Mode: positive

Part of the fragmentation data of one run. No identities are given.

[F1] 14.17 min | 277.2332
219.0600:100%, 171.0374:77%, 149.0248:73%, 254.9035:72%, 253.9062:58%, 271.9174:58%, 173.0538:45%, 82.0736:37%, 251.9293:36%, 201.0472:35%, 211.8970:35%, 151.1091:30%, 269.9224:30%, 229.8817:28%, 251.9131:28%, 253.9321:26%, 235.8624:25%, 233.9151:23%, 233.8964:23%, 256.9093:23%, 107.0484:22%, 158.0113:22%, 213.8841:22%, 116.9875:21%, 232.9725:21%, 252.9011:21%, 81.0368:21%, 105.0353:21%, 121.0254:21%, 217.0367:21%, 257.8991:21%, 262.1622:21%, 273.9741:21%, 130.0703:20%, 150.9547:20%, 217.0051:20%

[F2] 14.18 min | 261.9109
256.8932:100%, 254.9078:52%, 209.9007:51%, 252.9147:51%, 228.8974:49%, 114.9476:41%, 233.8995:37%, 193.0039:36%, 238.8766:36%, 204.0287:34%, 230.8916:33%, 258.8883:33%, 211.8950:32%, 229.9107:26%, 237.8839:23%, 118.0962:22%, 177.9850:22%, 93.9642:21%, 194.8906:21%, 209.9287:20%, 219.1051:20%, 227.8974:20%, 258.9154:20%, 132.9775:20%, 209.9886:20%, 123.0819:19%, 133.9697:19%, 152.0023:19%, 165.0894:19%, 250.9233:19%, 255.8994:19%, 105.0714:18%, 173.9825:18%, 244.9647:18%, 116.9776:18%, 217.0885:18%

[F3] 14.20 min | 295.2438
151.1130:100%, 81.0697:55%, 133.9741:45%, 277.2164:45%, 115.9650:30%, 247.9704:30%, 260.2179:26%, 247.8700:25%, 133.0930:23%, 165.1292:23%, 79.0529:21%, 133.1027:21%, 163.1131:21%, 249.9611:21%, 107.0889:19%, 228.9179:19%, 277.2356:19%, 93.0701:18%, 222.9073:18%, 131.0844:18%, 251.9148:18%, 175.1521:18%, 235.9706:16%, 272.9798:16%, 290.8736:16%, 149.0181:15%, 232.8799:15%, 109.1045:15%, 201.1635:14%, 162.1367:14%, 95.0969:13%, 147.1196:13%, 206.8812:13%, 268.9198:13%, 92.9608:12%, 212.2038:12%

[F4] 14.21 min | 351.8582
286.8822:100%, 103.0749:89%, 288.8857:86%, 253.9053:49%, 167.8844:44%, 133.0905:43%, 167.8938:35%, 264.8958:33%, 276.8856:29%, 228.9223:28%, 312.8965:28%, 348.9287:26%, 258.8809:25%, 268.9173:25%, 140.0690:24%, 268.8671:24%, 154.0190:23%, 195.1193:23%, 217.8855:23%, 305.0822:23%, 99.1139:22%, 251.9136:22%, 310.0058:22%, 222.9033:22%, 282.9169:22%, 286.9117:22%, 310.9391:22%, 238.0327:21%, 283.0689:21%, 150.9867:20%, 310.9823:20%, 330.9540:20%, 187.0364:19%, 269.8746:19%, 316.8570:19%, 87.0436:19%

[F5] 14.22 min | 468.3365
466.4118:100%, 178.1218:88%, 396.7530:74%, 324.8169:70%, 320.8397:67%, 322.8122:65%, 431.7326:52%, 184.0982:51%, 327.2881:51%, 379.8384:51%, 268.7993:48%, 426.7911:48%, 218.9805:46%, 233.0052:46%, 421.1490:46%, 95.0879:45%, 142.9883:45%, 158.0441:45%, 205.0117:45%, 258.8957:45%, 327.3186:45%, 366.7863:45%, 417.8067:45%, 461.1695:45%, 138.9949:43%, 208.0101:43%, 216.0612:43%, 304.8377:43%, 342.7936:43%, 402.7993:43%, 427.1201:43%, 210.9235:42%, 245.0893:42%, 316.9061:42%, 434.7373:42%, 214.9780:41%

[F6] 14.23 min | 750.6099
140.0694:100%, 118.0871:89%, 156.0413:88%, 496.7429:70%, 643.7291:68%, 708.0192:68%, 178.1219:63%, 632.3031:63%, 671.1367:63%, 211.1393:61%, 130.0493:60%, 267.9642:58%, 225.0730:56%, 467.3541:56%, 573.7337:56%, 686.2513:56%, 579.9915:54%, 618.1787:54%, 710.3358:54%, 283.7957:53%, 377.8510:53%, 549.4904:53%, 574.2031:53%, 643.5893:53%, 667.8966:53%, 556.1527:51%, 574.5737:51%, 605.2867:51%, 691.0438:51%, 695.0658:51%, 718.4454:51%, 187.0720:49%

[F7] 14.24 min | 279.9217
149.0222:100%, 121.0322:23%, 253.8969:23%, 201.0442:22%, 219.0611:21%, 173.0566:19%, 231.9005:18%, 183.0404:17%, 258.8845:15%, 220.0624:15%, 249.9107:15%, 278.2547:15%, 150.0255:14%, 239.8927:14%, 273.9148:14%, 274.8801:13%, 220.0351:10%, 249.9398:10%, 263.2366:10%, 241.9027:9%, 167.0306:9%, 171.0509:9%, 177.9850:8%, 202.0677:8%, 257.0001:8%, 125.0086:8%, 153.9810:8%, 201.0310:8%, 201.0614:8%, 229.9147:8%, 233.1735:8%, 132.9917:8%, 149.0443:8%, 171.9832:8%, 174.0592:8%, 193.7916:8%

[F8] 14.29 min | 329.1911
263.8916:100%, 284.8893:77%, 135.9744:61%, 149.0528:57%, 230.9023:56%, 228.8954:55%, 148.9617:41%, 281.9051:38%, 261.9120:36%, 253.9051:34%, 175.9852:32%, 282.9005:32%, 288.8780:32%, 198.8968:32%, 220.8921:31%, 285.1408:31%, 304.3714:31%, 245.8760:30%, 251.0882:30%, 276.8703:30%, 119.9467:29%, 277.9004:29%, 91.0534:28%, 174.9814:27%, 306.8978:27%, 307.8774:27%, 327.0638:27%, 178.0239:26%, 251.9452:26%, 254.9013:26%, 290.9684:26%, 123.1193:25%, 210.8813:25%, 218.8718:25%, 235.8940:25%, 245.2331:25%

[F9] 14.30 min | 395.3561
351.8351:100%, 348.8947:48%, 133.9760:44%, 371.8493:35%, 352.8372:31%, 157.1054:30%, 351.8764:29%, 350.9108:29%, 369.7933:29%, 269.1899:28%, 125.1325:28%, 133.9921:28%, 115.9632:27%, 279.2085:27%, 312.8245:27%, 211.1491:26%, 178.1301:23%, 293.2294:23%, 284.2110:22%, 327.8034:22%, 368.7912:22%, 235.9071:22%, 377.3163:22%, 223.1457:21%, 356.9554:20%, 224.8770:20%, 195.8642:19%, 203.2133:18%, 344.9596:18%, 375.8956:18%, 107.0848:18%, 131.0043:18%, 143.0853:18%, 311.8224:18%, 149.1302:17%, 219.9307:17%

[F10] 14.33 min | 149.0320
121.0290:100%, 121.0400:47%, 122.0305:7%, 93.0317:6%, 111.0449:6%, 117.9724:6%, 119.9651:4%, 108.9031:4%, 86.9423:3%, 103.0554:3%, 132.1017:3%, 123.9769:3%, 84.0449:3%, 130.0493:3%, 93.0406:3%, 135.1061:3%, 93.9568:2%, 122.9767:2%, 80.0298:2%, 98.0348:2%

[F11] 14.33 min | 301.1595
237.8946:100%, 261.8947:67%, 279.9076:67%, 235.9000:40%, 252.9113:32%, 269.9211:31%, 182.0332:29%, 106.0497:29%, 117.9698:28%, 176.0745:28%, 221.2266:27%, 236.8956:27%, 171.0289:26%, 277.9029:26%, 171.0029:25%, 178.0770:25%, 245.0821:25%, 279.9457:25%, 222.9902:25%, 246.0969:25%, 282.9041:25%, 246.0657:24%, 131.9768:23%, 133.9742:23%, 236.2952:23%, 241.2009:23%, 253.9075:23%, 253.9295:23%, 131.0831:21%, 171.9952:21%, 230.8976:21%, 256.8848:21%, 171.9772:21%, 191.9081:21%, 217.9013:21%, 241.9385:21%

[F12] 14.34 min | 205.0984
149.0247:100%, 133.9755:25%, 150.0244:18%, 117.9632:14%, 168.9703:12%, 135.9709:12%, 190.0485:8%, 93.9583:7%, 136.9648:7%, 118.9679:7%, 163.9643:7%, 149.1084:7%, 151.9834:7%, 170.0014:7%, 115.9649:6%, 116.9594:6%, 119.9802:6%, 149.9882:6%, 191.1433:6%, 105.9898:6%, 151.9683:6%, 91.9731:6%, 134.9620:6%, 181.9727:6%, 107.0024:5%, 118.9762:5%, 122.0448:5%, 168.9910:5%, 119.9517:5%, 121.0305:5%, 152.9550:5%, 175.0199:5%, 186.9883:5%, 135.0065:5%, 155.9763:5%, 148.9639:5%
